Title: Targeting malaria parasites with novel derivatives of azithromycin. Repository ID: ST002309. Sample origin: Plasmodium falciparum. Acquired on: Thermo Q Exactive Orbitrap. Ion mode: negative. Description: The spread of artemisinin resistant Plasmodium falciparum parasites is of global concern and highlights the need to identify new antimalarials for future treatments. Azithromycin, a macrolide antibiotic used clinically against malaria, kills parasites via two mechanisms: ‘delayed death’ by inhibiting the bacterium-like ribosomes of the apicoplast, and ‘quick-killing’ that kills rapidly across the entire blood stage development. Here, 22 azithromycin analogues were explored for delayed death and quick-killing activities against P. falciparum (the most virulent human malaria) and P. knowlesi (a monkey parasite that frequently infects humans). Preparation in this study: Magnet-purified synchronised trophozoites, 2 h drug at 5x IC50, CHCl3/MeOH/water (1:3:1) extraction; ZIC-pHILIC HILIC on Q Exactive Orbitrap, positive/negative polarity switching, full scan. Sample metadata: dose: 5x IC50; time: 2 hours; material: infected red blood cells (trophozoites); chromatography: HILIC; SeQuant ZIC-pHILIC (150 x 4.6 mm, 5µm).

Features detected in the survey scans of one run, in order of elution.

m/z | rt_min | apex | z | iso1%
286.066 | 15.11 | 1.9e5 | - | -
330.030 | 15.11 | 7.3e4 | - | -
364.005 | 15.11 | 4.1e4 | - | -
570.268 | 15.11 | 3.8e4 | - | -
441.086 | 15.11 | 3.6e4 | - | -
370.022 | 15.11 | 3.6e4 | - | -
247.094 | 15.11 | 3.3e4 | - | -
308.048 | 15.13 | 1.1e5 | - | -
290.044 | 15.13 | 1.0e5 | - | -
211.002 | 15.13 | 6.9e4 | - | -
346.004 | 15.13 | 4.8e4 | - | -
420.101 | 15.13 | 4.4e4 | - | -
265.081 | 15.14 | 1.7e5 | 1 | 14
356.016 | 15.14 | 6.0e4 | - | -
397.134 | 15.14 | 4.1e4 | - | -
114.020 | 15.16 | 1.2e5 | - | -
292.968 | 15.16 | 9.3e4 | - | -
419.117 | 15.16 | 4.2e4 | - | -
263.100 | 15.16 | 3.1e4 | - | -
583.383 | 15.18 | 2.2e5 | - | -
323.028 | 15.18 | 2.0e5 | - | -
237.011 | 15.18 | 5.7e4 | - | -
342.135 | 15.18 | 4.3e4 | - | -
363.021 | 15.18 | 3.5e4 | - | -
742.501 | 15.18 | 3.5e4 | - | -
305.073 | 15.18 | 3.5e4 | - | -
428.996 | 15.18 | 3.4e4 | - | -
258.993 | 15.19 | 2.0e5 | 1 | 4
215.029 | 15.19 | 1.6e5 | - | -
187.004 | 15.19 | 1.5e5 | - | -
809.552 | 15.19 | 7.9e4 | - | -
307.064 | 15.19 | 7.5e4 | - | -
298.985 | 15.19 | 6.3e4 | - | -
301.057 | 15.19 | 4.0e4 | - | -
364.957 | 15.19 | 3.7e4 | - | -
252.975 | 15.19 | 3.7e4 | - | -
251.006 | 15.19 | 3.4e4 | - | -
274.967 | 15.21 | 1.6e5 | 1 | 5
169.002 | 15.21 | 1.3e5 | - | -
226.996 | 15.21 | 5.7e4 | - | -
329.046 | 15.21 | 5.7e4 | - | -
358.943 | 15.21 | 4.4e4 | - | -
320.090 | 15.21 | 4.1e4 | - | -
131.036 | 15.23 | 5.2e4 | - | -
345.020 | 15.23 | 4.7e4 | - | -
281.055 | 15.23 | 4.1e4 | - | -
208.995 | 15.24 | 1.7e5 | - | -
231.003 | 15.24 | 8.0e4 | - | -
314.959 | 15.24 | 6.4e4 | - | -
374.915 | 15.24 | 4.6e4 | - | -
252.986 | 15.24 | 4.5e4 | - | -
380.931 | 15.24 | 4.4e4 | - | -
131.063 | 15.24 | 3.2e4 | - | -
480.880 | 15.24 | 3.1e4 | - | -
290.941 | 15.26 | 6.2e4 | - | -
232.047 | 15.26 | 3.8e4 | - | -
414.906 | 15.26 | 3.2e4 | - | -
628.057 | 15.28 | 6.7e4 | 1 | 25
176.044 | 15.28 | 4.1e4 | - | -
302.534 | 15.28 | 4.1e4 | - | -
396.905 | 15.28 | 3.4e4 | - | -
308.942 | 15.29 | 6.1e4 | - | -
320.053 | 15.29 | 3.8e4 | - | -
217.083 | 15.31 | 1.4e5 | 1 | 9
644.029 | 15.31 | 3.8e4 | - | -
298.070 | 15.32 | 2.3e5 | 1 | 16
328.879 | 15.34 | 3.8e4 | - | -
262.907 | 15.36 | 5.3e4 | - | -
256.891 | 15.36 | 3.2e4 | - | -
259.023 | 15.37 | 2.1e5 | 1 | 11
283.021 | 15.39 | 1.5e5 | - | -
344.853 | 15.39 | 8.1e4 | - | -
305.002 | 15.39 | 5.2e4 | - | -
350.871 | 15.39 | 4.0e4 | - | -
214.049 | 15.39 | 3.2e4 | - | -
446.038 | 15.39 | 3.2e4 | - | -
278.881 | 15.41 | 6.5e4 | - | -
322.872 | 15.41 | 5.0e4 | - | -
369.022 | 15.41 | 4.9e4 | - | -
410.826 | 15.41 | 4.7e4 | - | -
288.897 | 15.41 | 4.1e4 | - | -
298.996 | 15.42 | 7.4e4 | - | -
320.976 | 15.42 | 4.4e4 | - | -
310.878 | 15.44 | 1.1e5 | - | -
274.105 | 15.44 | 4.6e4 | - | -
244.906 | 15.46 | 2.2e5 | - | -
181.072 | 15.46 | 5.7e4 | - | -
432.816 | 15.46 | 4.3e4 | - | -
238.889 | 15.47 | 2.1e5 | - | -
246.146 | 15.47 | 1.5e5 | - | -
251.065 | 15.47 | 1.3e5 | 1 | 9
360.827 | 15.47 | 7.8e4 | - | -
366.844 | 15.47 | 6.0e4 | - | -
384.996 | 15.47 | 4.4e4 | - | -
244.932 | 15.47 | 3.4e4 | - | -
426.800 | 15.49 | 6.1e4 | - | -
388.977 | 15.49 | 4.4e4 | - | -
351.022 | 15.49 | 3.7e4 | - | -
240.890 | 15.49 | 3.0e4 | - | -
104.035 | 15.51 | 2.3e5 | - | -
